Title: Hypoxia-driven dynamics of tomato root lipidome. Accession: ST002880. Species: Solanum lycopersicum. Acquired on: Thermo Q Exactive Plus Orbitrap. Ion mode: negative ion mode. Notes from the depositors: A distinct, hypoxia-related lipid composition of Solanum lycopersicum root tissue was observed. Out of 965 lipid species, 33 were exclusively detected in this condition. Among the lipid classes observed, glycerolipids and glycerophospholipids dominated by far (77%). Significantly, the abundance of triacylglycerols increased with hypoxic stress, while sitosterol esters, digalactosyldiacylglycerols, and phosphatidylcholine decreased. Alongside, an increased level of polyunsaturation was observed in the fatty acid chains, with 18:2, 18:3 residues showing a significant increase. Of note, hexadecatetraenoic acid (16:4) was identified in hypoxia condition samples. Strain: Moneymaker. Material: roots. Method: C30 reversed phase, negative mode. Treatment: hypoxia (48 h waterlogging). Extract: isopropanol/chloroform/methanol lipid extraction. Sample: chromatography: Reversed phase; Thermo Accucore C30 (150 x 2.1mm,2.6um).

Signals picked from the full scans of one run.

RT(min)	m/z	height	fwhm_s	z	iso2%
0.88	311.002	2.0e5	11	-	-
0.88	455.169	1.8e5	6	-	-
0.88	463.183	1.7e5	10	-	-
0.88	517.133	1.6e5	8	-	-
0.88	350.067	1.6e5	11	-	-
0.88	298.109	1.6e5	6	-	-
0.88	262.109	1.4e5	10	-	-
0.88	505.229	1.4e5	11	-	-
0.88	204.051	1.4e5	6	-	-
0.88	101.023	1.3e5	25	-	-
0.88	158.909	8.4e4	9	-	-
0.91	280.908	5.2e5	11	-	-
0.91	348.101	5.2e5	8	-	-
0.91	160.914	5.2e5	8	-	-
0.91	314.862	5.1e5	10	-	-
0.91	172.940	4.9e5	10	-	-
0.91	391.080	4.4e5	6	-	-
0.91	270.880	4.3e5	8	-	-
0.91	338.867	4.1e5	8	-	-
0.91	439.174	4.0e5	8	-	-
0.91	298.887	3.9e5	6	-	-
0.91	215.032	3.8e5	8	-	-
0.91	166.860	3.6e5	6	-	-
0.91	385.114	3.5e5	11	-	-
0.91	299.090	3.2e5	10	-	-
0.91	260.851	3.2e5	8	-	-
0.91	417.213	2.9e5	13	-	-
0.91	248.093	2.9e5	10	-	-
0.91	139.006	2.8e5	10	-	-
0.91	328.838	2.8e5	6	-	-
0.91	297.111	2.7e5	6	-	-
0.91	319.059	2.6e5	6	-	-
0.91	425.159	2.5e5	10	-	-
0.91	369.132	2.4e5	8	-	-
0.91	400.909	2.3e5	6	-	-
0.91	329.087	2.1e5	16	-	-
0.91	399.124	2.1e5	6	-	-
0.91	152.995	1.9e5	11	-	-
0.91	179.055	1.7e5	14	-	-
0.91	340.864	1.7e5	6	-	-
0.91	371.137	1.6e5	8	-	-
0.91	134.864	1.5e5	8	-	-
0.91	252.819	1.5e5	6	-	-
0.91	112.990	1.4e5	10	-	-
0.91	350.098	1.3e5	6	-	-
0.91	268.902	1.2e5	8	-	-
0.91	217.071	9.1e4	10	-	-
0.91	221.030	7.8e4	8	-	-
0.93	439.156	1.7e5	6	-	-
0.93	459.165	1.6e5	6	-	-
0.93	202.891	1.5e5	6	-	-
0.93	198.944	1.1e5	8	-	-
0.96	449.203	4.6e5	11	-	-
0.96	255.091	4.5e5	10	-	-
0.96	203.056	3.7e5	13	-	-
0.96	112.981	2.9e5	18	-	-
0.96	212.920	2.8e5	10	-	-
0.96	137.034	2.3e5	13	-	-
0.96	465.199	2.3e5	11	-	-
0.96	507.245	1.4e5	8	-	-
0.96	169.050	1.4e5	16	-	-
0.99	356.107	4.8e5	14	1	-
0.99	181.050	4.6e5	13	-	-
0.99	358.130	4.5e5	14	1	-
0.99	265.120	4.3e5	9	-	-
0.99	363.130	4.3e5	11	-	-
0.99	177.019	4.1e5	6	-	-
0.99	447.095	4.0e5	8	-	-
0.99	309.120	3.8e5	14	-	-
0.99	231.087	3.6e5	13	-	-
0.99	201.076	3.5e5	13	-	-
0.99	189.076	3.4e5	13	-	-
0.99	301.071	3.4e5	11	-	-
0.99	279.135	3.4e5	9	-	-
0.99	419.156	3.4e5	6	-	-
0.99	295.067	3.1e5	8	-	-
0.99	379.161	3.1e5	13	-	-
0.99	257.082	2.8e5	8	-	-
0.99	303.053	2.8e5	6	-	-
0.99	241.108	2.7e5	13	-	-
0.99	161.081	2.7e5	8	-	-
0.99	193.050	2.6e5	6	-	-
0.99	157.011	2.5e5	5	-	-
0.99	291.135	2.5e5	13	-	-
0.99	161.045	2.5e5	16	-	-
0.99	475.127	2.4e5	9	-	-
0.99	259.064	2.4e5	6	-	-
0.99	247.119	2.3e5	14	-	-
0.99	268.060	2.3e5	10	-	-
0.99	167.034	2.2e5	13	-	-
0.99	445.172	2.1e5	8	-	-
0.99	477.234	2.1e5	11	-	-
0.99	253.108	2.1e5	10	-	-
0.99	343.140	2.0e5	10	-	-
0.99	278.088	2.0e5	11	-	-
0.99	127.075	1.8e5	13	-	-
0.99	305.069	1.8e5	8	-	-
0.99	222.077	1.8e5	8	-	-
0.99	623.241	1.7e5	14	-	-
0.99	401.218	1.6e5	9	-	-
0.99	491.213	1.6e5	13	-	-
0.99	415.197	1.6e5	9	-	-
0.99	195.066	1.6e5	16	-	-
0.99	403.197	1.5e5	11	-	-
0.99	235.061	1.4e5	6	-	-
0.99	164.034	1.4e5	13	-	-
0.99	145.040	1.3e5	13	-	-
1.01	157.086	5.2e5	8	-	-
1.01	257.139	5.1e5	13	-	-
1.01	177.055	4.9e5	8	-	-
1.01	287.002	4.7e5	11	-	-
1.01	551.234	4.6e5	8	-	-
1.01	149.023	4.6e5	10	-	-
1.01	493.229	4.4e5	10	-	-
1.01	167.107	4.2e5	6	-	-
1.01	271.155	4.2e5	10	-	-
1.01	102.055	4.0e5	6	-	-
1.01	214.144	4.0e5	8	-	-
1.01	497.224	3.7e5	6	-	-
1.01	305.118	3.7e5	9	-	-
1.01	165.055	3.7e5	13	-	-
1.01	229.108	3.7e5	10	-	-
1.01	163.039	3.6e5	10	-	-
1.01	203.092	3.5e5	9	-	-
1.01	238.072	3.5e5	10	-	-
1.01	231.160	3.5e5	14	-	-
1.01	143.070	3.4e5	13	-	-
1.01	115.019	3.3e5	6	-	-
1.01	214.108	3.3e5	6	-	-
1.01	103.039	3.3e5	19	-	-
1.01	213.076	3.3e5	14	-	-
1.01	435.188	3.2e5	11	-	-
1.01	245.139	3.1e5	13	-	-
1.01	299.186	3.1e5	8	-	-
1.01	357.192	3.1e5	8	-	-
1.01	273.171	3.1e5	11	-	-
1.01	343.213	3.0e5	17	-	-
1.01	467.214	2.9e5	6	-	-
1.01	301.202	2.9e5	8	-	-
1.01	231.124	2.9e5	8	-	-
1.01	327.182	2.7e5	9	-	-
1.01	273.135	2.7e5	13	-	-
1.01	209.082	2.6e5	10	-	-
1.01	259.119	2.6e5	10	-	-
1.01	455.223	2.6e5	6	-	-
1.01	118.029	2.5e5	8	-	-
1.01	155.070	2.5e5	11	-	-
1.01	245.103	2.4e5	9	-	-
1.01	147.044	2.4e5	9	-	-
1.01	267.088	2.3e5	9	-	-
1.01	611.256	2.3e5	9	-	-
1.01	425.182	2.2e5	8	-	-
1.01	569.245	2.2e5	10	-	-
1.01	355.177	2.1e5	8	-	-
1.01	225.034	2.0e5	6	-	-
1.01	267.124	2.0e5	8	-	-
1.01	281.139	1.9e5	8	-	-
1.01	155.107	1.9e5	8	-	-
1.01	271.119	1.9e5	11	-	-
1.01	301.129	1.9e5	13	-	-
1.01	224.093	1.8e5	8	-	-
1.01	154.014	1.8e5	13	-	-
1.01	168.029	1.7e5	13	-	-
1.01	343.176	1.6e5	6	-	-
1.01	289.130	1.6e5	14	-	-
1.01	479.250	1.5e5	13	-	-
1.01	403.234	1.5e5	9	-	-
1.01	289.166	1.5e5	8	-	-
1.01	331.105	1.4e5	11	-	-
1.01	391.161	1.4e5	9	-	-
1.01	297.135	1.4e5	8	-	-
1.01	233.047	1.4e5	16	-	-
1.01	433.150	1.3e5	13	-	-
1.01	331.140	1.3e5	6	-	-
1.01	167.070	1.2e5	16	-	-
1.01	183.066	1.2e5	27	-	-
1.01	233.103	1.2e5	8	-	-
1.01	127.039	1.2e5	51	-	-
1.01	251.129	1.1e5	6	-	-
1.04	265.144	4.3e5	8	-	-
1.04	135.029	4.3e5	11	-	-
1.04	105.018	3.5e5	13	-	-
1.04	118.050	3.5e5	6	-	-
1.04	311.187	3.3e5	16	-	-
1.04	266.176	3.1e5	6	-	-
1.04	207.066	3.1e5	10	-	-
1.04	135.044	2.8e5	6	-	-
1.04	321.171	2.8e5	11	-	-
1.04	293.022	2.6e5	6	-	-
1.04	156.066	2.6e5	8	-	-
1.04	125.096	2.6e5	8	-	-
1.04	385.188	2.5e5	9	-	-
1.04	273.090	2.5e5	6	-	-
1.04	312.182	2.5e5	6	-	-
1.04	279.160	2.3e5	16	-	-
1.04	225.055	2.2e5	6	-	-
1.04	583.260	2.1e5	11	-	-
1.04	195.102	2.1e5	8	-	-
1.04	128.034	2.0e5	13	-	-
1.04	261.098	2.0e5	10	-	-
